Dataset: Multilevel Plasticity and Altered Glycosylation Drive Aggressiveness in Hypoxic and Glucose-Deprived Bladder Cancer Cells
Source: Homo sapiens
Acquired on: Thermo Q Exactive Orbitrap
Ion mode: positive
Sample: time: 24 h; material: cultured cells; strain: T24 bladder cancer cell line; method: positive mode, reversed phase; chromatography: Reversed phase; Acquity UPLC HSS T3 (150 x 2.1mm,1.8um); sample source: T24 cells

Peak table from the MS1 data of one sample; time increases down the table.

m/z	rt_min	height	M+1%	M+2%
83.0395	0.38	6.4e4	-	-
100.9322	0.38	5.9e4	-	-
113.9602	0.40	1.4e5	-	-
172.9966	0.40	1.0e5	-	-
139.0205	0.40	9.6e4	-	-
120.0283	0.40	5.8e4	-	-
149.0447	0.40	5.5e4	-	-
189.1105	0.40	5.4e4	-	-
79.0549	0.40	5.1e4	-	-
109.0764	0.43	6.0e4	-	-
119.0495	0.43	6.0e4	-	-
132.9029	0.43	5.5e4	-	-
143.9626	0.43	5.4e4	-	-
174.0918	0.45	1.2e5	-	-
183.1380	0.45	6.6e4	-	-
116.9722	0.45	5.6e4	-	-
139.0942	0.45	4.8e4	-	-
99.0142	0.47	2.5e5	-	-
120.0591	0.47	6.0e4	-	-
195.1380	0.47	5.7e4	-	-
96.9613	0.47	4.7e4	-	-
149.0719	0.47	4.6e4	-	-
122.0281	0.49	6.3e4	-	-
124.0754	0.49	6.2e4	-	-
247.2057	0.49	5.5e4	-	-
145.9899	0.49	5.5e4	-	-
103.0952	0.49	4.7e4	-	-
92.5229	0.51	7.1e4	-	-
528.4986	0.51	5.6e4	-	-
136.0643	0.53	1.8e5	-	-
135.9805	0.53	1.5e5	-	-
98.5158	0.53	6.5e4	-	-
97.0289	0.53	5.4e4	-	-
132.9757	0.53	5.4e4	-	-
139.9823	0.53	5.2e4	-	-
237.1847	0.53	4.6e4	-	-
99.0142	0.56	2.8e5	-	-
141.9645	0.56	1.3e5	-	-
139.0204	0.56	6.9e4	-	-
512.4753	0.56	6.3e4	-	-
135.1016	0.56	5.7e4	-	-
156.1383	0.56	5.5e4	-	-
117.9351	0.56	5.4e4	-	-
141.9526	0.58	8.2e4	-	-
160.9725	0.58	8.1e4	-	-
136.0307	0.58	7.6e4	-	-
179.1431	0.58	6.3e4	-	-
214.0897	0.58	6.0e4	-	-
90.0090	0.60	1.3e5	-	-
113.9602	0.60	1.2e5	-	-
172.9933	0.60	5.4e4	-	-
130.1590	0.60	5.2e4	-	-
139.0207	0.62	7.5e4	-	-
186.0086	0.62	6.4e4	-	-
136.0163	0.64	1.6e5	-	-
124.0413	0.64	1.5e5	-	-
83.0394	0.64	1.4e5	-	-
142.0349	0.64	1.1e5	-	-
84.0120	0.64	1.1e5	-	-
124.0246	0.64	1.1e5	-	-
102.0223	0.64	1.1e5	-	-
239.9664	0.64	8.0e4	-	-
136.0386	0.64	7.3e4	-	-
162.0550	0.64	7.2e4	-	-
100.0843	0.64	7.0e4	-	-
74.0689	0.64	6.8e4	-	-
164.1151	0.64	6.2e4	-	-
179.1179	0.64	5.9e4	-	-
182.0290	0.64	5.9e4	-	-
153.9485	0.66	2.5e5	-	-
190.9793	0.66	2.0e5	-	-
192.9763	0.66	1.3e5	-	-
167.9634	0.66	1.2e5	-	-
105.9634	0.66	1.2e5	-	-
121.9582	0.66	9.8e4	-	-
107.9603	0.66	9.6e4	-	-
101.0257	0.66	8.3e4	-	-
130.9717	0.66	7.5e4	-	-
83.0153	0.66	7.5e4	-	-
134.0967	0.66	5.3e4	-	-
129.1387	0.69	1.4e5	-	-
89.1080	0.69	1.3e5	-	-
189.1346	0.69	1.0e5	-	-
72.0815	0.69	1.0e5	-	-
112.1124	0.69	9.2e4	-	-
156.0767	0.71	2.5e5	-	-
217.1054	0.71	6.1e4	-	-
140.9714	0.73	2.1e5	-	-
143.0679	0.73	1.8e5	-	-
215.1254	0.73	1.7e5	-	-
197.0785	0.73	1.6e5	-	-
169.0947	0.73	1.4e5	-	-
245.0783	0.73	1.2e5	-	-
271.1877	0.73	1.2e5	-	-
273.1670	0.73	1.2e5	-	-
225.1096	0.73	1.1e5	-	-
207.0991	0.73	1.1e5	-	-
348.9898	0.73	7.7e4	-	-
178.0587	0.73	4.4e4	-	-
183.0628	0.75	2.5e5	-	-
